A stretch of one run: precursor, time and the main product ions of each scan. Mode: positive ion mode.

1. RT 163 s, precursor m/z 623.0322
MAIN PEAKS, >25%:
477.9889,540.0057,558.0164,623.0325
OTHER PEAKS, <25%:
393.9689,413.9746,415.9728,455.9860,475.9927,541.0070

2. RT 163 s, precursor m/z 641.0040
MAIN PEAKS, >25%:
602.0253
OTHER PEAKS, <25%:
266.9278,517.9948,538.0049,540.0127,541.0429,581.9993,603.0325,622.0061,622.0406

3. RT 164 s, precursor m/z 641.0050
MAIN PEAKS, >25%:
602.0195
OTHER PEAKS, <25%:
518.0018,539.9943,561.9948,582.0196,603.0261,622.0353,641.0112

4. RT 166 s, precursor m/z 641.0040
MAIN PEAKS, >25%:
602.0229
OTHER PEAKS, <25%:
331.2112,537.9901,540.0285,540.9961,582.0270,602.9253,603.0307,604.0308,641.0048

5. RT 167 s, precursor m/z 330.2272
MAIN PEAKS, >25%:
116.1113,123.1201
OTHER PEAKS, <25%:
98.9844,115.0424,117.1113,142.1277,181.0878,198.1880,202.1096,308.8533

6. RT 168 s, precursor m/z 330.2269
MAIN PEAKS, >25%:
116.1117,123.1222
OTHER PEAKS, <25%:
115.0440,117.1124,142.1253,198.1877,330.2234

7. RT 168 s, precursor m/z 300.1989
MAIN PEAKS, >25%:
202.1074,216.1249,245.1489
OTHER PEAKS, <25%:
123.1215,143.0958,145.0527,159.0660,203.1112,217.1267,227.1422

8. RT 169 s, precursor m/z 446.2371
MAIN PEAKS, >25%:
102.0967,446.2327
OTHER PEAKS, <25%:
123.1206,145.0543,155.0443,160.0737,184.1754,254.0693,329.0542,336.6669

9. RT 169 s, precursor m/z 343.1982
MAIN PEAKS, >25%:
202.1080
OTHER PEAKS, <25%:
123.1183,129.1018,145.0526,162.0773,203.1125,228.1227,245.1460,331.2212,341.2473

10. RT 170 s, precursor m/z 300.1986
MAIN PEAKS, >25%:
202.1086,216.1233,245.1475
OTHER PEAKS, <25%:
99.0482,116.1108,123.1189,145.0527,159.0684,162.0779,227.1383

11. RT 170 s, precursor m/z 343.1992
MAIN PEAKS, >25%:
145.0487,202.1106
OTHER PEAKS, <25%:
123.1181,141.1565,203.1110,228.1221,284.1893,285.1912,313.2061,331.2224

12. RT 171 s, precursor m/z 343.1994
MAIN PEAKS, >25%:
202.1087
OTHER PEAKS, <25%:
123.1200,145.0549,162.0800,203.1109,227.1373,268.0948,298.9209,313.2104,324.2189

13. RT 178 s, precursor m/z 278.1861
MAIN PEAKS, >25%:
145.0508,202.1085,216.1249
OTHER PEAKS, <25%:
123.1204,140.1534,156.0156,159.0690,204.0474,213.1179,258.1677

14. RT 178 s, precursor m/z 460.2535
MAIN PEAKS, >25%:
246.1319
OTHER PEAKS, <25%:
115.0425,144.0685,159.0662,189.0785,190.0782,206.0978,216.1236,247.1339,272.1516

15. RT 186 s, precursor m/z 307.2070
MAIN PEAKS, >25%:
116.1106,123.1209,202.1080,216.1236
OTHER PEAKS, <25%:
115.0467,144.0659,145.0493,159.0696,200.1455,217.1329

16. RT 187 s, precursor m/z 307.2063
MAIN PEAKS, >25%:
116.1120,123.1193,202.1083,216.1243
OTHER PEAKS, <25%:
99.0493,145.0540,159.0688,203.1113,217.1267,228.1251

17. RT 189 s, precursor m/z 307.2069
MAIN PEAKS, >25%:
116.1103,123.1202,202.1089,216.1252
OTHER PEAKS, <25%:
115.0426,145.0511,159.0676,203.1100,228.1225,248.1608

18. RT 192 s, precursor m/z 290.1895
MAIN PEAKS, >25%:
123.1218,145.0516,202.1084
OTHER PEAKS, <25%:
102.0979,138.1231,143.0967,144.0675,201.0515,216.1243,228.1354

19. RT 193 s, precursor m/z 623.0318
MAIN PEAKS, >25%:
477.9881,540.0057,558.0155,623.0316
OTHER PEAKS, <25%:
331.9529,393.9696,413.9759,415.9720,455.9864,475.9929

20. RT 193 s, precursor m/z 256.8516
MAIN PEAKS, >25%:
102.0966,123.1229,145.0562,202.1095
OTHER PEAKS, <25%:
103.1004,124.1222,128.1056,140.1490,148.0401,198.0524

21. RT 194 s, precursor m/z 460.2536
MAIN PEAKS, >25%:
102.0962
OTHER PEAKS, <25%:
103.0982,123.1202,145.0436,159.0696,160.0753,184.1737,252.9905,271.0804,303.1570

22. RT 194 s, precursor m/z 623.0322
MAIN PEAKS, >25%:
477.9884,540.0057,558.0173,623.0318
OTHER PEAKS, <25%:
393.9703,413.9753,415.9720,455.9869,475.9932,541.0084

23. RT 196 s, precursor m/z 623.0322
MAIN PEAKS, >25%:
477.9887,540.0054,558.0164,623.0317
OTHER PEAKS, <25%:
331.9532,393.9705,413.9763,415.9736,455.9868,475.9936

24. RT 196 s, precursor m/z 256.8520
MAIN PEAKS, >25%:
102.0955,123.1213,145.0500,202.1076
OTHER PEAKS, <25%:
103.0987,120.0521,137.0251,184.1701,224.0582,238.0549

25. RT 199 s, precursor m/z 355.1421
MAIN PEAKS, >25%:
207.0932,233.0701
OTHER PEAKS, <25%:
189.0820,197.0517,205.0792,215.0633,234.0758,251.0800

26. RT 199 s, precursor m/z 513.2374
MAIN PEAKS, >25%:
233.0699,251.0801
OTHER PEAKS, <25%:
197.0502,207.0918,215.0587,234.0747,355.1408,373.1521

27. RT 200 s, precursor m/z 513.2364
MAIN PEAKS, >25%:
233.0708,251.0811
OTHER PEAKS, <25%:
197.0481,207.0916,215.0604,234.0735,355.1417,373.1536

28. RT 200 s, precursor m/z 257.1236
MAIN PEAKS, >25%:
141.0936,202.1074,207.0909,233.0710,251.0807
OTHER PEAKS, <25%:
102.0977,123.1207,189.0814,215.0572,234.0731

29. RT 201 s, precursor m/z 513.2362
MAIN PEAKS, >25%:
233.0701,251.0830
OTHER PEAKS, <25%:
197.0484,207.0894,215.0572,234.0715,256.0883,355.1441,373.1531

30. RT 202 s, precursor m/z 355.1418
MAIN PEAKS, >25%:
123.1208,145.0522,159.0682,202.1082,207.0944,216.1243,233.0696
OTHER PEAKS, <25%:
215.0588,228.1221,251.0833

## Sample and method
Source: Trachymyrmex septentrionalis
Acquired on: impact
Material: ant
Treatment: Trichoderma sp. JKS1884
Extract: dichloromethane-methanol 2:1
Title: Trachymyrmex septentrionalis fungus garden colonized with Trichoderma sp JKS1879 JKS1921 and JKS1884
